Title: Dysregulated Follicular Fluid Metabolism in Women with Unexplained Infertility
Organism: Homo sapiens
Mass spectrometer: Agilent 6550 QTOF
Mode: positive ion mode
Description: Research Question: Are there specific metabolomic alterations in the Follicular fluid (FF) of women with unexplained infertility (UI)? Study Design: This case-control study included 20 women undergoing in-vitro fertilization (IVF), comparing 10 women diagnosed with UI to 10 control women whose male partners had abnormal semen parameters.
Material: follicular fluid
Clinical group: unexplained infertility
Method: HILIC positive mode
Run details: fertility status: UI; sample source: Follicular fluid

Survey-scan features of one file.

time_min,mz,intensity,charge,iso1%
11.09,189.0851,1.4e4,-,-
11.09,325.0974,7.7e3,-,-
11.09,112.0382,6.5e3,-,-
11.09,227.0413,6.0e3,-,-
11.09,238.0720,5.3e3,-,-
11.09,113.0219,5.2e3,-,-
11.09,341.0717,4.2e3,-,-
11.09,575.1680,4.2e3,-,-
11.09,609.3652,3.0e3,-,-
11.09,623.3803,2.6e3,-,-
11.09,474.2373,2.4e3,-,-
11.15,227.0770,1.4e4,-,-
11.15,275.0716,1.1e4,-,-
11.15,322.1485,1.0e4,-,-
11.15,404.1431,7.4e3,-,-
11.15,549.1532,6.4e3,-,-
11.15,544.2000,4.8e3,-,-
11.15,565.1270,4.0e3,-,-
11.15,304.1361,3.9e3,-,-
11.15,420.1180,3.9e3,-,-
11.15,114.0901,3.0e3,-,-
11.15,320.1307,2.6e3,-,-
11.15,567.3246,2.5e3,-,-
11.15,442.2521,2.4e3,-,-
11.15,282.1513,2.4e3,-,-
11.15,611.3820,2.1e3,-,-
11.21,330.1144,6.2e3,-,-
11.21,197.0528,4.6e3,-,-
11.21,367.0770,3.7e3,-,-
11.21,597.3670,3.6e3,-,-
11.21,228.0485,3.1e3,-,-
11.21,406.2433,2.7e3,-,-
11.27,334.2194,1.0e4,-,-
11.27,409.2437,4.0e3,-,-
11.27,339.1978,3.9e3,-,-
11.27,246.2404,3.0e3,-,-
11.27,407.1550,2.5e3,-,-
11.34,208.0809,8.8e3,-,-
11.34,393.0768,5.3e3,-,-
11.34,302.1213,5.1e3,-,-
11.34,296.1290,4.5e3,-,-
11.34,414.1253,4.2e3,-,-
11.34,377.1361,3.7e3,-,-
11.34,479.2843,2.9e3,-,-
11.34,311.1968,2.7e3,-,-
11.39,298.1472,1.8e4,-,-
11.39,358.1331,1.5e4,-,-
11.39,256.1330,1.4e4,-,-
11.39,303.1533,1.2e4,-,-
11.39,255.0934,1.1e4,-,-
11.39,257.0614,1.0e4,-,-
11.39,377.1031,8.7e3,-,-
11.39,305.0826,7.9e3,-,-
11.39,277.1072,6.3e3,-,-
11.39,215.1000,5.6e3,-,-
11.39,233.0442,4.8e3,-,-
11.39,372.1503,4.5e3,-,-
11.39,299.1456,4.1e3,-,-
11.39,421.1276,4.0e3,-,-
11.39,192.0750,3.5e3,-,-
11.39,391.1167,2.7e3,-,-
11.45,127.0484,1.5e4,-,-
11.45,272.1107,1.3e4,-,-
11.45,224.0897,1.1e4,-,-
11.45,146.0811,9.0e3,-,-
11.45,258.0974,8.1e3,-,-
11.45,268.0797,6.6e3,-,-
11.45,206.1000,3.9e3,-,-
11.45,158.1169,3.6e3,-,-
11.45,419.0888,2.5e3,-,-
11.52,302.1575,1.7e4,-,-
11.52,341.2189,1.2e4,-,-
11.52,397.1102,8.5e3,-,-
11.52,244.0797,6.3e3,-,-
11.52,284.0723,6.1e3,-,-
11.52,217.0486,5.9e3,-,-
11.52,113.0037,3.9e3,-,-
11.52,313.1740,3.6e3,-,-
11.52,107.0485,3.2e3,-,-
11.52,624.3340,2.3e3,-,-
11.57,289.1187,1.7e4,-,-
11.57,202.1060,1.6e4,-,-
11.57,305.0620,1.5e4,-,-
11.57,231.0455,1.4e4,-,-
11.57,204.1215,7.9e3,-,-
11.57,303.0667,6.4e3,-,-
11.57,347.0931,5.5e3,-,-
11.57,347.1349,4.7e3,-,-
11.57,217.0662,4.3e3,-,-
11.57,413.2546,4.2e3,-,-
11.57,323.1718,4.1e3,-,-
11.57,304.0801,2.8e3,-,-
11.63,359.1288,1.9e4,1,25
11.63,391.0823,1.8e4,-,-
11.63,375.1031,1.1e4,-,-
11.63,407.0555,1.0e4,-,-
11.63,386.1270,9.9e3,1,24
11.63,451.1026,7.9e3,-,-
11.63,351.0892,6.1e3,-,-
11.63,227.0997,4.8e3,-,-
